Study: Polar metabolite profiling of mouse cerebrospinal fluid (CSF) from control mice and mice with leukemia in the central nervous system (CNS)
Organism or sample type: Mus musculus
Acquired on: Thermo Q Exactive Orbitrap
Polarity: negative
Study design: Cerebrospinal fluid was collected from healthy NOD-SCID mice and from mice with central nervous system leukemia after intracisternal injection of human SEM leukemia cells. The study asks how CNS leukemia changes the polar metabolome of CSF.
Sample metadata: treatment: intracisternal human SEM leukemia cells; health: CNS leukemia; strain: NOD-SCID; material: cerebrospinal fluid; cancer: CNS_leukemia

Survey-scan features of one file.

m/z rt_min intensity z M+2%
229.977 9.63 4.6e6 1 -
182.010 9.63 4.1e6 - -
135.056 9.63 4.1e6 - -
351.038 9.63 3.5e6 1 -
213.982 9.63 2.0e6 - -
177.041 9.63 1.8e6 - -
465.070 9.63 1.7e6 - -
243.015 9.63 1.6e6 - -
257.982 9.63 1.3e6 - -
255.015 9.63 8.5e5 - -
321.028 9.63 7.6e5 - -
380.053 9.63 6.2e5 - -
381.068 9.63 5.4e5 - -
343.031 9.63 5.1e5 1 -
100.988 9.63 5.1e5 - -
178.992 9.63 4.7e5 - -
276.988 9.63 4.7e5 - -
375.999 9.63 4.3e5 - -
324.094 9.63 4.3e5 - -
348.058 9.63 4.1e5 - -
145.020 9.63 4.1e5 - -
165.020 9.63 4.0e5 - -
383.064 9.65 1.1e6 1 -
350.042 9.65 9.0e5 - -
435.060 9.65 6.2e5 - -
104.035 9.65 3.1e6 - -
381.049 9.65 1.9e6 - -
427.054 9.65 1.8e6 - -
422.005 9.65 1.8e6 1 -
153.019 9.65 1.0e6 - -
122.025 9.65 9.6e5 - -
397.044 9.65 9.1e5 - -
183.030 9.65 7.6e5 - -
131.024 9.65 6.9e5 - -
495.081 9.65 6.8e5 - -
185.987 9.65 6.6e5 - -
166.054 9.65 6.4e5 - -
402.061 9.65 6.3e5 1 -
197.996 9.65 5.8e5 - -
481.065 9.65 5.2e5 - -
396.999 9.65 5.1e5 - -
186.041 9.65 5.0e5 - -
464.074 9.65 4.7e5 - -
309.019 9.65 4.6e5 - -
337.089 9.65 4.4e5 - -
107.024 9.65 4.2e5 - -
446.063 9.65 4.2e5 - -
80.965 9.68 1.7e6 - -
219.051 9.68 1.3e6 - -
463.055 9.68 9.2e5 - -
278.052 9.68 6.6e5 - -
74.025 9.71 3.0e6 - -
364.992 9.71 2.5e6 1 -
259.984 9.71 2.4e6 - -
279.053 9.71 2.0e6 - -
292.068 9.71 1.9e6 1 -
353.054 9.71 1.9e6 1 -
419.067 9.71 1.8e6 - -
350.976 9.71 1.7e6 - -
426.938 9.71 1.7e6 - -
259.046 9.71 1.6e6 - -
586.994 9.71 1.2e6 - -
271.046 9.71 1.1e6 - -
295.886 9.71 1.1e6 - -
275.013 9.71 1.0e6 - -
384.051 9.71 1.0e6 1 -
362.994 9.71 1.0e6 - -
110.991 9.71 7.8e5 - -
125.002 9.71 7.2e5 - -
244.046 9.71 7.0e5 - -
207.051 9.71 5.0e5 - -
129.024 9.71 4.6e5 - -
152.981 9.71 4.3e5 - -
340.963 9.71 4.2e5 - -
189.041 9.71 4.1e5 - -
263.089 9.71 4.0e5 - -
227.068 9.71 4.0e5 - -
428.057 9.71 4.0e5 - -
426.058 9.72 4.5e5 - -
401.058 9.73 4.0e6 - -
321.047 9.73 3.7e6 - -
408.048 9.73 1.9e6 - -
257.031 9.73 1.1e6 - -
315.036 9.73 7.3e5 - -
108.043 9.73 6.8e5 - -
382.101 9.73 6.5e5 - -
288.084 9.73 5.5e5 - -
88.012 9.73 4.2e5 - -
204.023 9.76 1.3e6 - -
191.011 9.76 5.5e5 - -
523.075 9.76 5.0e5 - -
129.014 9.76 4.2e5 - -
128.007 9.76 4.0e5 - -
405.068 9.78 3.6e6 - -
304.068 9.81 2.8e6 1 -
339.960 9.81 2.4e6 - -
229.036 9.81 2.3e6 - -
181.062 9.81 7.6e5 - -
295.067 9.81 7.4e5 - -
274.029 9.81 5.5e5 - -
191.029 9.81 4.8e5 - -
125.044 9.81 4.7e5 - -
118.015 9.81 4.6e5 - -
156.001 9.81 4.4e5 - -
208.046 9.81 4.3e5 - -
139.004 9.81 4.3e5 - -
163.113 9.81 4.1e5 - -
273.025 9.84 4.6e6 - -
174.041 9.84 3.6e6 - -
316.068 9.84 8.1e5 - -
381.105 9.84 7.7e5 - -
251.041 9.84 7.6e5 - -
317.052 9.84 7.0e5 - -
130.051 9.84 6.9e5 - -
135.025 9.84 6.4e5 - -
197.996 9.84 6.1e5 - -
192.052 9.84 5.1e5 - -
234.062 9.84 4.9e5 - -
322.050 9.84 4.5e5 - -
322.078 9.86 7.0e5 - -
146.046 9.87 2.9e6 - -
152.060 9.87 2.7e6 - -
134.046 9.87 2.6e6 - -
174.088 9.87 7.0e5 - -
131.083 9.87 6.6e5 - -
164.036 9.87 4.6e5 - -
333.047 9.89 4.3e6 - -
239.115 9.89 3.6e6 - -
249.062 9.89 2.4e6 1 -
185.009 9.89 8.2e5 - -
100.988 9.89 5.2e5 - -
458.903 9.89 4.7e5 - -
123.009 9.89 4.1e5 - -
314.052 9.89 4.1e5 - -
201.041 9.92 3.5e6 - -
301.057 9.92 1.6e6 - -
197.978 9.92 7.1e5 - -
261.025 9.92 6.7e5 - -
240.119 9.92 4.1e5 - -
426.938 9.95 9.4e5 - -
259.985 9.95 6.7e5 - -
650.042 9.95 5.1e5 - -
541.997 9.95 4.4e5 1 -
193.036 9.97 4.0e6 - -
137.036 9.97 7.0e5 - -
446.063 9.97 5.2e5 - -
447.060 9.99 2.3e6 1 -
477.070 9.99 2.2e6 1 -
278.060 9.99 1.5e6 - -
476.073 9.99 5.6e5 - -
425.004 10.00 3.2e6 - -
213.002 10.00 1.5e6 - -
272.041 10.00 9.7e5 - -
362.054 10.00 9.6e5 - -
202.036 10.00 9.3e5 - -
197.996 10.00 5.7e5 - -
135.036 10.00 5.2e5 - -
505.065 10.00 4.3e5 - -
405.017 10.00 4.0e5 - -
257.982 10.02 5.1e6 - -
364.992 10.02 3.2e6 - -
405.029 10.02 2.2e6 1 -
426.938 10.02 1.8e6 - -
259.985 10.02 1.8e6 - -
362.994 10.02 1.4e6 - -
362.042 10.02 1.3e6 - -
586.994 10.02 1.3e6 - -
350.976 10.02 1.3e6 - -
279.053 10.02 9.6e5 - -
275.014 10.02 8.0e5 - -
427.011 10.02 5.2e5 - -
118.999 10.02 2.0e6 - -
137.041 10.02 1.6e6 - -
493.065 10.02 1.0e6 - -
188.057 10.02 8.8e5 - -
502.981 10.02 7.5e5 1 -
374.054 10.02 7.2e5 - -
426.006 10.02 5.9e5 - -
599.021 10.02 5.1e5 - -
406.993 10.02 4.6e5 - -
102.020 10.02 4.6e5 - -
230.031 10.02 4.3e5 - -
294.994 10.04 7.1e5 - -
503.055 10.05 2.2e6 - -
364.070 10.05 1.5e6 - -
144.030 10.05 1.3e6 - -
507.062 10.05 1.0e6 - -
232.046 10.05 9.4e5 - -
320.035 10.05 9.2e5 - -
437.084 10.05 8.0e5 - -
191.010 10.05 6.7e5 - -
132.030 10.05 6.7e5 - -
469.084 10.05 4.8e5 - -
337.049 10.05 4.8e5 - -
193.062 10.05 4.7e5 - -
179.046 10.05 4.5e5 - -
279.940 10.08 2.0e6 - -
126.020 10.08 1.9e6 - -
278.948 10.08 1.7e6 1 -
321.083 10.08 1.3e6 - -
200.028 10.08 1.3e6 - -
118.051 10.08 1.0e6 - -
307.031 10.08 9.5e5 - -
398.055 10.08 8.4e5 - -
453.089 10.08 8.1e5 - -
508.054 10.08 6.4e5 - -
75.011 10.08 5.6e5 - -
506.059 10.10 5.2e6 - -
332.063 10.10 7.6e5 - -
458.041 10.10 6.5e5 - -
261.062 10.10 4.3e6 - -
171.007 10.10 3.6e6 - -
439.110 10.10 2.1e6 - -
212.020 10.10 1.9e6 - -
221.030 10.10 1.9e6 - -
251.052 10.10 1.8e6 - -
201.004 10.10 6.9e5 - -
346.079 10.10 6.6e5 - -
100.988 10.10 6.4e5 - -
158.046 10.10 5.6e5 - -
259.057 10.10 5.1e5 - -
153.990 10.10 4.4e5 - -
297.026 10.13 2.2e6 - -
361.042 10.13 1.0e6 - -
137.025 10.13 5.7e5 - -
135.025 10.13 5.5e5 - -
185.046 10.13 4.2e5 - -
371.063 10.13 4.2e5 - -
403.052 10.15 9.4e5 - -
291.084 10.16 1.6e6 - -
465.089 10.16 8.2e5 - -
419.084 10.16 7.6e5 - -
262.065 10.16 4.3e5 - -
268.030 10.16 4.2e5 - -
223.046 10.18 2.3e6 - -
289.057 10.18 1.6e6 1 -
198.041 10.18 1.5e6 - -
181.014 10.18 1.2e6 - -
359.063 10.18 1.0e6 - -
90.028 10.18 7.6e5 - -
228.052 10.18 7.3e5 - -
184.025 10.18 6.6e5 - -
226.036 10.18 5.6e5 - -
225.041 10.18 5.5e5 - -
186.038 10.18 5.1e5 - -
176.057 10.18 4.3e5 - -
165.060 10.21 3.2e6 1 -
357.047 10.21 1.2e6 - -
371.047 10.21 1.1e6 - -
100.988 10.21 5.5e5 - -
353.073 10.21 4.6e5 - -
227.021 10.21 4.5e5 - -
308.063 10.21 4.3e5 - -
133.041 10.21 4.2e5 - -
387.058 10.23 1.1e6 - -
127.999 10.24 2.9e6 - -
320.063 10.24 2.5e6 1 -
337.041 10.24 1.8e6 - -
274.105 10.24 1.6e6 - -
262.057 10.24 1.4e6 - -
276.073 10.24 1.2e6 - -
303.036 10.24 1.1e6 - -
329.052 10.24 1.1e6 - -
355.052 10.24 9.7e5 - -
367.089 10.24 8.1e5 - -
365.073 10.24 6.6e5 - -
415.052 10.24 6.4e5 - -
458.903 10.24 6.4e5 - -
205.036 10.24 4.9e5 - -
392.064 10.24 4.3e5 - -
210.029 10.26 4.4e6 - -
189.052 10.26 1.6e6 - -
78.959 10.26 7.0e5 - -
197.996 10.26 7.0e5 - -
125.036 10.26 6.3e5 - -
228.015 10.26 5.8e5 - -
248.078 10.26 4.5e5 - -
382.080 10.28 1.2e6 - -
231.015 10.28 1.2e6 - -
353.054 10.28 9.1e5 - -
317.015 10.28 4.2e5 - -
336.047 10.29 3.2e6 - -
222.062 10.29 8.5e5 - -
137.036 10.29 7.4e5 - -
290.052 10.29 7.3e5 - -
289.020 10.29 6.3e5 - -
436.055 10.29 5.7e5 - -
439.054 10.29 4.5e5 - -
380.053 10.32 1.2e6 - -
157.014 10.32 1.2e6 - -
397.044 10.32 1.1e6 - -
177.004 10.32 9.0e5 - -
219.034 10.32 4.4e5 - -
520.991 10.34 8.5e5 - -
426.007 10.34 4.7e5 - -
189.041 10.34 4.3e5 - -
418.044 10.34 4.1e5 - -
381.049 10.37 4.8e6 1 -
116.035 10.37 4.2e6 - -
231.051 10.37 3.3e6 1 -
425.004 10.37 3.0e6 - -
443.014 10.37 2.6e6 - -
403.064 10.37 1.8e6 - -
191.013 10.37 1.6e6 - -
147.036 10.37 1.4e6 - -
502.981 10.37 1.2e6 - -
423.040 10.37 1.1e6 - -
217.016 10.37 1.1e6 - -
617.033 10.37 1.0e6 - -
599.021 10.37 8.9e5 - -
511.075 10.37 8.2e5 - -
635.043 10.37 7.3e5 1 -
337.049 10.37 6.7e5 - -
214.036 10.37 6.1e5 - -
129.012 10.37 5.8e5 - -
343.029 10.37 5.3e5 - -
461.024 10.37 5.2e5 - -
412.051 10.37 5.1e5 - -
151.994 10.37 4.7e5 - -
376.022 10.37 4.4e5 - -
173.026 10.37 4.3e5 - -
539.002 10.37 4.3e5 - -
433.063 10.37 4.2e5 - -
165.019 10.37 4.2e5 - -
219.176 10.37 4.2e5 - -
428.030 10.37 4.2e5 - -
335.062 10.39 4.1e6 1 -
347.043 10.39 5.9e5 - -
411.048 10.40 2.9e6 - -
130.999 10.40 2.2e6 - -
149.034 10.40 1.9e6 - -
88.012 10.40 1.8e6 - -
385.052 10.40 1.1e6 1 -
441.051 10.40 1.0e6 - -
152.981 10.40 9.4e5 - -
299.041 10.40 5.5e5 - -
294.994 10.40 5.3e5 - -
350.073 10.40 5.2e5 - -
444.017 10.40 5.2e5 - -
249.025 10.40 4.2e5 - -
100.012 10.42 1.4e6 - -
291.053 10.42 5.2e5 - -
230.067 10.42 4.8e5 - -
317.071 10.42 4.7e5 - -
602.988 10.44 3.6e6 - -
586.994 10.44 2.8e6 - -
364.992 10.44 2.4e6 - -
426.938 10.44 1.0e6 - -
350.976 10.44 9.9e5 - -
308.982 10.44 9.9e5 - -
421.025 10.44 9.6e5 - -
405.030 10.44 7.9e5 - -
294.083 10.44 7.3e5 - -
338.073 10.44 6.3e5 - -
601.071 10.44 5.9e5 - -
363.069 10.44 5.0e5 - -
362.994 10.44 4.7e5 - -
583.061 10.44 4.3e5 - -
208.046 10.45 9.8e5 - -
84.017 10.45 4.9e5 - -
439.035 10.45 4.3e5 - -
125.002 10.45 4.1e5 - -
174.013 10.45 4.0e5 - -
129.014 10.48 2.0e6 - -
341.073 10.48 1.6e6 - -
163.018 10.48 1.3e6 - -
633.028 10.48 1.1e6 1 -
114.020 10.48 1.0e6 - -
99.056 10.48 8.2e5 - -
147.019 10.48 5.4e5 - -
509.059 10.48 4.7e5 - -
422.989 10.49 1.4e6 - -
440.999 10.50 3.7e6 1 -
118.999 10.50 3.1e6 - -
165.029 10.50 2.3e6 - -
131.024 10.50 2.2e6 - -
615.017 10.50 1.5e6 - -
631.012 10.50 1.5e6 - -
207.004 10.50 1.3e6 - -
189.021 10.50 1.2e6 - -
518.975 10.50 9.1e5 - -
281.052 10.50 8.2e5 - -
77.013 10.50 6.3e5 - -
536.986 10.50 5.7e5 - -
459.009 10.50 5.3e5 - -
212.057 10.50 5.1e5 - -
379.033 10.53 5.0e6 - -
73.030 10.53 4.8e6 - -
453.994 10.53 3.4e6 - -
183.007 10.53 3.2e6 - -
438.983 10.53 2.9e6 1 -
316.068 10.53 2.5e6 - -
437.019 10.53 2.2e6 1 -
76.012 10.53 1.8e6 - -
98.025 10.53 1.6e6 - -
228.997 10.53 1.5e6 - -
129.039 10.53 1.2e6 - -
418.057 10.53 9.6e5 - -
649.022 10.53 8.9e5 - -
647.007 10.53 8.1e5 1 -
